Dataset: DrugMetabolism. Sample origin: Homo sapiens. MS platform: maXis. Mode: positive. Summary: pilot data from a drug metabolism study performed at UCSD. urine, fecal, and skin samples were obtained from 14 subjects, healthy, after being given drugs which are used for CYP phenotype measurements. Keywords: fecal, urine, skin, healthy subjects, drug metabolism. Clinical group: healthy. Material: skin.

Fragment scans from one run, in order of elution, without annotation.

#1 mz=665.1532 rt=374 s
99.0752 | 351
108.0817 | 532
115.0712 | 306
117.0858 | 1000
137.1027 | 322
166.1242 | 377
175.1326 | 668
195.1473 | 280
233.1744 | 543
663.4622 | 432

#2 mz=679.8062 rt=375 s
215.1504 | 34
244.1657 | 38
248.1645 | 43
337.1056 | 370
338.1063 | 96
365.1360 | 1000
366.1399 | 341
438.2880 | 39
679.8024 | 38

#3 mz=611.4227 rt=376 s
87.0401 | 64
99.0731 | 36
173.1500 | 58
245.2314 | 50
267.1573 | 61
392.3401 | 37
407.3813 | 40
425.3694 | 52
609.5341 | 43
611.4209 | 1000

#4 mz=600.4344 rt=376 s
81.0245 | 688
115.1071 | 976
117.0859 | 695
173.1510 | 1000
175.1412 | 291
185.1315 | 786
214.1553 | 934
231.1919 | 775
233.1767 | 408
365.1348 | 329

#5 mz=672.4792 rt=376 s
108.0821 | 735
115.0735 | 407
117.0863 | 715
137.1041 | 576
157.1204 | 439
175.1305 | 1000
186.1234 | 555
195.1485 | 832
215.1476 | 439
233.1730 | 846

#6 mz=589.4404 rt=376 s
115.1098 | 309
117.0870 | 1000
173.1306 | 92
173.1505 | 217
175.1348 | 105
233.1736 | 149
310.3088 | 232
327.3411 | 90
339.3354 | 88
586.0542 | 256

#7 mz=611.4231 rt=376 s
115.1077 | 27
117.0869 | 85
166.1238 | 41
185.1314 | 38
283.2638 | 35
285.8493 | 29
365.1391 | 38
425.3857 | 34
609.4921 | 49
611.4264 | 1000

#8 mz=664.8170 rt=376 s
87.0392 | 133
101.0909 | 182
108.0816 | 548
115.0716 | 250
117.0861 | 1000
137.1040 | 395
157.1204 | 245
175.1305 | 719
233.1758 | 413
607.3995 | 147

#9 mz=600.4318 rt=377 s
81.0252 | 596
115.1078 | 675
173.1501 | 1000
185.1349 | 338
214.1538 | 281
231.1942 | 295
233.1750 | 537
243.1750 | 467
395.3661 | 401
413.3709 | 401

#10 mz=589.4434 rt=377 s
115.1074 | 552
117.0874 | 1000
173.1516 | 528
174.1385 | 145
175.1311 | 431
233.1744 | 232
310.3125 | 203
586.0443 | 212
587.4184 | 136
589.4423 | 227

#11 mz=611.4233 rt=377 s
115.0708 | 37
207.1053 | 49
325.2549 | 41
387.1028 | 39
423.3548 | 56
424.3621 | 59
608.4401 | 42
609.4545 | 56
609.5096 | 76
611.4213 | 1000

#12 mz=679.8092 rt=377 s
117.0870 | 54
175.1314 | 42
215.1385 | 36
233.1726 | 33
337.1064 | 531
338.1069 | 97
365.1363 | 1000
366.1384 | 227
438.2818 | 38
496.8323 | 38

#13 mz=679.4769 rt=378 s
101.0918 | 58
186.1237 | 66
244.1633 | 52
267.1799 | 52
337.1041 | 494
338.1087 | 108
365.1359 | 1000
366.1390 | 225
438.2866 | 69
467.3045 | 57

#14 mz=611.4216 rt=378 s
115.1060 | 71
187.0586 | 62
206.1335 | 58
214.1593 | 71
281.2459 | 60
283.2465 | 58
325.2419 | 83
608.9420 | 77
609.5104 | 103
611.4221 | 1000

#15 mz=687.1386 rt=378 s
99.0768 | 84
117.0843 | 87
137.1021 | 114
157.1193 | 102
175.1300 | 238
233.1730 | 159
684.4799 | 80
685.4379 | 707
685.5004 | 118
687.1382 | 1000

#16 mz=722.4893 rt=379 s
115.0703 | 215
117.0867 | 346
166.1249 | 183
175.1308 | 273
495.2621 | 194
551.3270 | 268
607.3924 | 297
608.3918 | 175
663.4548 | 1000
664.4570 | 543

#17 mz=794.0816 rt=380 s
108.0825 | 698
115.0709 | 437
117.0872 | 655
137.1045 | 582
157.1172 | 446
175.1309 | 865
195.1485 | 517
204.1526 | 532
233.1720 | 1000
262.1925 | 446

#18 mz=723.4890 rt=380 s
117.0864 | 138
175.1318 | 137
495.2679 | 127
551.3306 | 284
607.3885 | 414
608.3940 | 122
663.4528 | 1000
664.4578 | 521
665.4611 | 97
685.4340 | 214

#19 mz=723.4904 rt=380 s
439.2034 | 108
495.2647 | 172
551.3305 | 285
552.3331 | 116
607.3936 | 352
608.3968 | 172
663.4548 | 1000
664.4576 | 464
665.4587 | 138
685.4356 | 193

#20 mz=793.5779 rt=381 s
108.0815 | 406
117.0855 | 821
137.1033 | 800
166.1262 | 419
175.1301 | 1000
204.1528 | 552
233.1750 | 758
262.1957 | 448
291.2186 | 618
425.3116 | 394

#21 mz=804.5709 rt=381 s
115.0717 | 550
117.0869 | 1000
175.1321 | 674
186.1219 | 881
215.1429 | 643
233.1759 | 985
244.1671 | 854
273.1910 | 465
447.2917 | 474
679.4678 | 560

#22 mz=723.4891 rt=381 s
117.0855 | 82
439.2007 | 103
495.2645 | 235
551.3312 | 351
607.3903 | 472
608.3961 | 161
663.4542 | 1000
664.4590 | 465
665.4635 | 125
685.4346 | 245

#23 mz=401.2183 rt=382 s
163.0736 | 316
326.9936 | 134
352.6780 | 1000
353.1841 | 169
353.6769 | 116
354.1820 | 131
354.6736 | 260
390.7212 | 139
399.2664 | 126
399.3065 | 700

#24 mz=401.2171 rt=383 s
163.0712 | 366
335.9895 | 99
352.6785 | 1000
353.1813 | 346
353.6778 | 431
354.1809 | 198
360.1857 | 105
367.9943 | 194
387.0088 | 97
399.3017 | 508

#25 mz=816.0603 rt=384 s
117.0855 | 82
186.1215 | 76
505.3308 | 52
612.4100 | 46
634.5745 | 50
652.5899 | 67
813.0741 | 71
813.5887 | 106
813.6312 | 104
816.0619 | 1000

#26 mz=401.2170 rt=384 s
163.0716 | 160
352.6764 | 1000
353.1809 | 407
353.6724 | 415
354.1744 | 139
358.0097 | 113
360.1836 | 108
377.9964 | 131
389.7125 | 180
399.3076 | 516

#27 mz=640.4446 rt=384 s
157.1212 | 59
214.1550 | 85
291.2321 | 61
325.1909 | 103
326.2049 | 68
337.1048 | 93
411.3673 | 147
637.5283 | 103
638.5452 | 63
640.4459 | 1000

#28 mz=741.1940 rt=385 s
175.1303 | 299
225.0425 | 342
239.0910 | 311
299.0613 | 1000
355.0738 | 307
359.0275 | 508
429.0879 | 645
430.0916 | 402
503.1071 | 650
504.1106 | 440

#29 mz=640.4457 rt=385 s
166.1280 | 85
243.1737 | 71
325.2016 | 119
326.2042 | 85
337.0992 | 143
338.1078 | 69
411.3664 | 75
637.5393 | 96
638.5510 | 104
640.4424 | 1000

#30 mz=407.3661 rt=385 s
131.0898 | 117
147.1146 | 123
191.1749 | 167
203.1801 | 523
217.1908 | 347
231.2124 | 117
255.2102 | 117
271.2297 | 120
405.1835 | 210
407.3711 | 1000

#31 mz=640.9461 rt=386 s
233.1756 | 73
243.1734 | 72
325.1995 | 140
337.1072 | 119
637.5023 | 116
637.9609 | 72
638.5492 | 89
638.6188 | 69
639.4054 | 73
640.9455 | 1000

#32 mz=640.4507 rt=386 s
175.1254 | 30
214.1554 | 109
325.1993 | 66
337.1051 | 70
495.4123 | 40
637.5356 | 42
637.6021 | 30
638.4694 | 57
638.5220 | 75
640.4417 | 1000

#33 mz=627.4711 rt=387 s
81.0257 | 88
117.0876 | 121
137.0997 | 66
173.1469 | 159
185.1311 | 83
214.1510 | 93
231.1940 | 88
243.1727 | 134
624.0341 | 1000
625.0346 | 217

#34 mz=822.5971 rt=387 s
108.0806 | 341
115.0710 | 235
117.0847 | 576
157.1223 | 334
173.1492 | 235
175.1305 | 1000
195.1458 | 257
204.1541 | 244
233.1730 | 897
262.1978 | 289

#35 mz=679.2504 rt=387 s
337.1037 | 441
338.1042 | 90
365.1362 | 1000
366.1425 | 242
663.4475 | 36

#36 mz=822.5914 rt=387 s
101.0900 | 263
108.0803 | 195
117.0875 | 769
137.1049 | 331
157.1194 | 220
166.1275 | 268
175.1294 | 1000
195.1468 | 226
233.1737 | 452
271.2033 | 195

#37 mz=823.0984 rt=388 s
99.0757 | 255
115.0707 | 255
117.0857 | 938
166.1254 | 457
173.1139 | 213
173.1541 | 227
175.1300 | 1000
233.1715 | 704
262.1957 | 316
320.2388 | 255

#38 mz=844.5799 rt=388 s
117.0877 | 98
233.1724 | 81
841.1188 | 117
841.5816 | 110
841.8732 | 98
841.9282 | 91
842.1177 | 94
842.2247 | 111
842.5851 | 157
844.5847 | 1000

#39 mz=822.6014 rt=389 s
99.0759 | 374
108.0816 | 349
117.0869 | 1000
137.1040 | 389
157.1181 | 327
175.1305 | 901
204.1524 | 445
233.1727 | 520
262.1970 | 332
291.2183 | 480

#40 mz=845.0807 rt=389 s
117.0881 | 110
155.0996 | 86
157.1203 | 68
841.5830 | 175
841.9147 | 189
842.0998 | 168
842.2564 | 92
842.6002 | 102
843.1038 | 113
845.0834 | 1000

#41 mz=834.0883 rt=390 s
101.0908 | 569
157.1216 | 552
175.1297 | 917
186.1217 | 1000
233.1725 | 811
244.1634 | 897
273.1855 | 682
302.2062 | 711
331.2304 | 596
447.2896 | 669

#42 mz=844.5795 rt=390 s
108.0798 | 35
175.1279 | 41
186.1203 | 35
499.2715 | 48
841.9027 | 32
842.0931 | 79
842.2489 | 59
842.5870 | 67
842.9088 | 35
844.5790 | 1000

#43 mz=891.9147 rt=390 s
89.0522 | 216
99.0782 | 120
117.0867 | 209
119.0498 | 195
185.1111 | 123
214.1520 | 123
380.2361 | 123
670.9855 | 130
889.4368 | 192
891.9193 | 1000

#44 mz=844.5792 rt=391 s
273.1844 | 32
365.1392 | 37
447.2938 | 33
840.6832 | 31
841.5939 | 33
841.9072 | 39
842.1053 | 52
842.6080 | 99
842.9253 | 30
844.5790 | 1000

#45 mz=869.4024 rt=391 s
89.0554 | 115
99.0712 | 87
119.0454 | 87
147.0459 | 125
215.1618 | 105
233.1720 | 173
866.9178 | 177
867.4248 | 167
867.6902 | 105
869.3997 | 1000

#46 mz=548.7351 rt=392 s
108.0821 | 897
117.0876 | 484
137.1041 | 603
157.1198 | 261
166.1241 | 424
175.1315 | 1000
233.1869 | 304
298.3427 | 293
337.1033 | 435
546.4881 | 277

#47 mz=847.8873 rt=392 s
843.5739 | 79
844.0831 | 108
844.5807 | 1000
845.0812 | 822
845.4145 | 40
845.5842 | 394
846.0847 | 241
847.8873 | 196

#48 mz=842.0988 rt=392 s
117.0810 | 633
175.1354 | 1000
176.1354 | 504
215.1376 | 532
233.1734 | 670
489.3117 | 449
505.3415 | 477
622.4219 | 560
765.1506 | 431
839.6733 | 853

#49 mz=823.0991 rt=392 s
99.0756 | 286
108.0808 | 420
115.0699 | 230
117.0863 | 530
137.1042 | 228
175.1308 | 1000
204.1511 | 400
233.1747 | 799
262.1949 | 374
291.2169 | 505

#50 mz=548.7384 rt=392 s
87.0378 | 241
108.0810 | 1000
117.0869 | 577
118.0919 | 237
137.1035 | 372
166.1248 | 223
175.1313 | 401
195.1508 | 245
233.1753 | 522
367.2685 | 204

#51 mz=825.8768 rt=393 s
108.0821 | 566
115.0722 | 345
117.0871 | 679
137.1038 | 447
157.1210 | 345
166.1258 | 304
175.1311 | 533
233.1750 | 1000
291.2155 | 579
825.8779 | 936

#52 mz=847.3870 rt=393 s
117.0845 | 32
843.5682 | 87
844.0789 | 86
844.5829 | 1000
845.0822 | 888
845.2572 | 33
845.3961 | 41
845.5839 | 532
847.3945 | 123

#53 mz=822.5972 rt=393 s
99.0759 | 338
108.0818 | 540
115.0720 | 322
117.0875 | 779
137.1033 | 542
166.1247 | 357
175.1307 | 973
204.1524 | 407
233.1732 | 1000
291.2167 | 532

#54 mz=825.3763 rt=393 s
99.0743 | 432
115.0705 | 432
117.0864 | 895
137.1036 | 537
175.1310 | 843
233.1744 | 1000
262.1948 | 573
291.2173 | 583
349.2568 | 493
825.3724 | 576

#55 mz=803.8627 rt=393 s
101.0919 | 228
117.0871 | 388
137.1047 | 146
157.1196 | 146
166.1266 | 209
175.1315 | 216
176.1379 | 146
233.1720 | 281
291.2167 | 211
803.8625 | 1000

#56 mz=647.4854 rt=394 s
101.0899 | 41
108.0799 | 33
115.1075 | 71
117.0873 | 155
135.1154 | 35
173.1500 | 133
175.1319 | 77
233.1705 | 60
337.1039 | 1000
338.1097 | 144

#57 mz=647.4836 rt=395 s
115.1084 | 141
117.0868 | 191
173.1527 | 73
175.1335 | 59
233.1709 | 60
337.1045 | 1000
338.1071 | 134

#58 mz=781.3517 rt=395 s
107.0841 | 90
117.0900 | 233
137.1004 | 145
147.0490 | 143
157.1216 | 93
175.1312 | 143
177.1075 | 118
215.1611 | 98
779.3723 | 128
781.3517 | 1000

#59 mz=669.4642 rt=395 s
115.1114 | 101
117.0879 | 116
166.1238 | 108
175.1292 | 122
365.1307 | 91
648.6405 | 82
666.9844 | 74
667.4963 | 166
667.5568 | 221
669.4611 | 1000

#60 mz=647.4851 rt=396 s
115.0711 | 48
115.1079 | 134
116.1120 | 31
117.0870 | 174
173.1503 | 131
175.1296 | 169
233.1734 | 74
291.2134 | 39
337.1040 | 1000
338.1075 | 156

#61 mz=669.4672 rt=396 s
117.0879 | 146
166.1253 | 99
173.1528 | 92
175.1303 | 77
185.1360 | 70
231.1977 | 87
325.1948 | 131
666.9847 | 82
667.5417 | 169
669.4673 | 1000

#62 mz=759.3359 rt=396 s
87.0394 | 198
99.0753 | 137
133.0860 | 207
175.1272 | 356
233.1711 | 168
267.1854 | 166
273.1830 | 132
445.2351 | 141
757.3512 | 190
759.3345 | 1000

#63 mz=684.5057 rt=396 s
99.0757 | 250
101.0917 | 241
108.0803 | 247
117.0857 | 1000
157.1215 | 312
166.1235 | 494
175.1312 | 315
204.1511 | 253
233.1751 | 619
366.1369 | 396

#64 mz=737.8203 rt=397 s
117.0873 | 747
175.1277 | 350
176.1225 | 240
177.1109 | 235
206.1360 | 240
207.0977 | 226
215.1453 | 309
233.1728 | 456
433.2963 | 387
737.8193 | 1000

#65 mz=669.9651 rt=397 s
108.0772 | 534
185.1321 | 313
233.1639 | 343
323.1621 | 267
325.2057 | 321
364.2586 | 290
365.1383 | 679
619.4050 | 298
667.5375 | 1000
668.0007 | 282

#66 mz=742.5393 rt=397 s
101.0912 | 309
108.0804 | 263
117.0846 | 671
137.1020 | 342
166.1236 | 324
175.1316 | 1000
233.1748 | 291
291.2139 | 223
738.8229 | 349
739.3138 | 248

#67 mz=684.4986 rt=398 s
108.0827 | 606
115.0698 | 305
117.0860 | 1000
137.1033 | 493
175.1297 | 576
233.1750 | 692
291.2133 | 271
337.1063 | 271
338.0999 | 328
366.1360 | 315

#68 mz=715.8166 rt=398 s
137.0996 | 333
207.1102 | 193
505.3242 | 304
583.3538 | 193
584.4194 | 199
663.4411 | 216
712.8322 | 287
713.3450 | 193
713.5581 | 468
715.8138 | 1000

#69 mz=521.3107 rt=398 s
337.1108 | 40
347.1786 | 57
373.1725 | 42
441.3552 | 1000
441.4107 | 54
442.3527 | 325
443.3560 | 52
459.3056 | 56
464.2682 | 40
501.3384 | 44

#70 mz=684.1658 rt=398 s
87.0382 | 398
108.0829 | 350
117.0873 | 428
137.1038 | 305
175.1299 | 1000
186.1250 | 179
233.1774 | 417
365.1364 | 217
366.1389 | 622
367.1435 | 341

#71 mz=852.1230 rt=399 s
115.0694 | 449
117.0863 | 711
137.1045 | 457
175.1298 | 1000
204.1507 | 422
215.1633 | 353
233.1728 | 898
262.1990 | 390
291.2199 | 364
425.3121 | 353

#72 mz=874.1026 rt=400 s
117.0853 | 72
231.1603 | 54
291.2138 | 57
870.5892 | 59
870.6907 | 78
871.6223 | 127
871.6755 | 71
872.1315 | 93
872.5939 | 330
874.1012 | 1000

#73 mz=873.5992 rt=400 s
99.0758 | 47
115.0733 | 52
117.0867 | 78
133.0830 | 49
157.1248 | 68
302.2104 | 54
869.6683 | 52
871.1265 | 112
871.6142 | 81
873.6029 | 1000

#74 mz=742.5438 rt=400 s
101.0899 | 156
108.0815 | 291
115.0705 | 407
117.0867 | 1000
166.1251 | 357
175.1311 | 974
233.1754 | 807
323.2573 | 167
739.5862 | 212
739.6265 | 182

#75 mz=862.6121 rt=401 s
99.0747 | 601
117.0857 | 518
175.1315 | 687
186.1202 | 1000
233.1732 | 485
244.1625 | 583
273.1803 | 559
505.3403 | 506
621.4243 | 544
858.5781 | 695

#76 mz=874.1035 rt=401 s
175.1333 | 49
505.3277 | 53
869.6795 | 43
870.6262 | 50
871.1203 | 114
871.6042 | 84
871.6675 | 58
872.1271 | 50
872.5949 | 157
874.1044 | 1000

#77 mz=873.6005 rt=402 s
87.0387 | 35
157.1217 | 31
244.1619 | 28
273.1902 | 50
447.2991 | 39
505.3363 | 39
679.4578 | 49
871.1264 | 68
871.6243 | 96
873.6006 | 1000

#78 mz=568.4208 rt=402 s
99.0755 | 291
108.0798 | 576
117.0861 | 734
157.1182 | 327
175.1281 | 266
233.1700 | 285
310.3185 | 271
485.3822 | 1000
486.3897 | 421
565.5546 | 183

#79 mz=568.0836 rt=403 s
87.0374 | 213
99.0766 | 205
108.0822 | 429
117.0854 | 798
137.1031 | 399
166.1285 | 211
175.1307 | 568
411.3620 | 271
485.3788 | 1000
486.3818 | 331

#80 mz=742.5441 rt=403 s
87.0383 | 313
99.0753 | 254
115.0716 | 303
117.0855 | 1000
137.1027 | 502
166.1250 | 246
175.1325 | 873
195.1462 | 394
204.1502 | 290
233.1751 | 549

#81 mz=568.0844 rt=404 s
108.0824 | 618
115.0706 | 271
117.0856 | 626
137.1029 | 308
175.1287 | 674
233.1785 | 252
291.2153 | 213
411.3631 | 765
485.3812 | 1000
486.3803 | 573

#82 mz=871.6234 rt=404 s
157.1006 | 210
186.1180 | 192
215.1375 | 210
244.1658 | 196
389.2485 | 217
447.2968 | 239
505.3305 | 185
563.3828 | 199
795.5377 | 264
871.6217 | 1000

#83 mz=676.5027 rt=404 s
108.0800 | 30
117.0868 | 95
166.1245 | 32
173.1536 | 55
175.1314 | 46
337.1060 | 467
338.1086 | 46
365.1351 | 1000
366.1401 | 189

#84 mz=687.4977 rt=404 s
87.0375 | 302
99.0750 | 303
108.0807 | 802
115.0709 | 402
117.0868 | 942
137.1036 | 616
166.1263 | 396
175.1311 | 1000
233.1743 | 792
291.2168 | 298

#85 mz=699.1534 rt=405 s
117.0891 | 1000
215.1479 | 379
233.1761 | 342
247.8288 | 400
273.1943 | 553
409.2675 | 347
438.2882 | 537
447.2930 | 411
467.8119 | 616
505.3405 | 353

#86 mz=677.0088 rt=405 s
117.0867 | 47
173.1511 | 34
175.1306 | 74
337.1046 | 377
338.1075 | 49
339.1075 | 37
365.1360 | 1000
366.1392 | 146

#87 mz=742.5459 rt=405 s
87.0376 | 270
99.0764 | 154
108.0804 | 303
115.0712 | 395
117.0861 | 1000
137.1049 | 432
157.1197 | 279
166.1260 | 245
175.1309 | 689
233.1729 | 524

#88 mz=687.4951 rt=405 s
99.0761 | 213
101.0902 | 190
108.0815 | 605
115.0722 | 220
117.0870 | 1000
137.1040 | 438
166.1252 | 217
175.1305 | 922
233.1762 | 399
291.2165 | 212

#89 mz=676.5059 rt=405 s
115.1077 | 72
117.0877 | 50
175.1306 | 73
233.1764 | 35
337.1059 | 361
338.1008 | 39
365.1363 | 1000
366.1388 | 119

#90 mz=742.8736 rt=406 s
87.0389 | 258
99.0740 | 262
108.0827 | 596
117.0861 | 707
118.0893 | 218
137.1014 | 231
157.1222 | 284
166.1238 | 278
175.1313 | 1000
233.1777 | 333

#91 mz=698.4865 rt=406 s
157.1220 | 122
175.1304 | 141
215.1419 | 163
248.1685 | 130
409.2675 | 160
467.3050 | 150
505.3382 | 130
554.3700 | 125
696.5208 | 141
698.4871 | 1000

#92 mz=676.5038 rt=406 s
115.1036 | 36
117.0868 | 214
173.1518 | 172
175.1293 | 149
231.1945 | 33
233.1730 | 99
337.1033 | 378
338.1090 | 102
365.1364 | 1000
366.1395 | 175

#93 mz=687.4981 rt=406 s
108.0817 | 1000
115.0711 | 234
115.1067 | 241
117.0875 | 946
137.1021 | 437
157.1167 | 239
166.1245 | 202
173.1497 | 281
175.1297 | 724
233.1707 | 609

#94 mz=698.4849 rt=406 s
117.0858 | 181
175.1319 | 138
233.1755 | 137
283.2557 | 106
380.2448 | 144
389.2556 | 175
438.2922 | 169
467.3101 | 151
696.5018 | 113
698.4874 | 1000

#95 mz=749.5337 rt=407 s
99.0755 | 288
101.0918 | 420
117.0879 | 792
166.1264 | 338
175.1306 | 1000
215.1475 | 313
233.1728 | 527
279.1954 | 280
291.2123 | 338
447.2910 | 338

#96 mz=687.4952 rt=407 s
87.0375 | 204
99.0754 | 273
108.0811 | 649
115.0721 | 342
117.0872 | 1000
137.1048 | 291
166.1239 | 429
175.1312 | 748
233.1745 | 517
291.2184 | 241

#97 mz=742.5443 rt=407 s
101.0912 | 177
108.0812 | 429
115.0710 | 155
117.0870 | 1000
137.1043 | 237
166.1259 | 289
175.1299 | 845
195.1494 | 202
233.1747 | 603
291.2191 | 159

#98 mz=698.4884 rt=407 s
117.0848 | 189
186.1209 | 183
247.8315 | 283
267.1772 | 176
438.2857 | 187
467.3026 | 215
496.3275 | 156
563.3791 | 170
617.4584 | 167
698.4813 | 1000

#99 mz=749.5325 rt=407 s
108.0804 | 625
117.0873 | 708
137.1029 | 543
157.1201 | 450
175.1299 | 1000
233.1740 | 574
273.1847 | 278
291.2173 | 450
447.2935 | 364
505.3285 | 330

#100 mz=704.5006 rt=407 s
99.0762 | 61
101.0895 | 46
115.1076 | 70
117.0865 | 68
213.1189 | 57
283.2639 | 70
290.1490 | 70
305.8611 | 47
365.1357 | 1000
366.1427 | 200
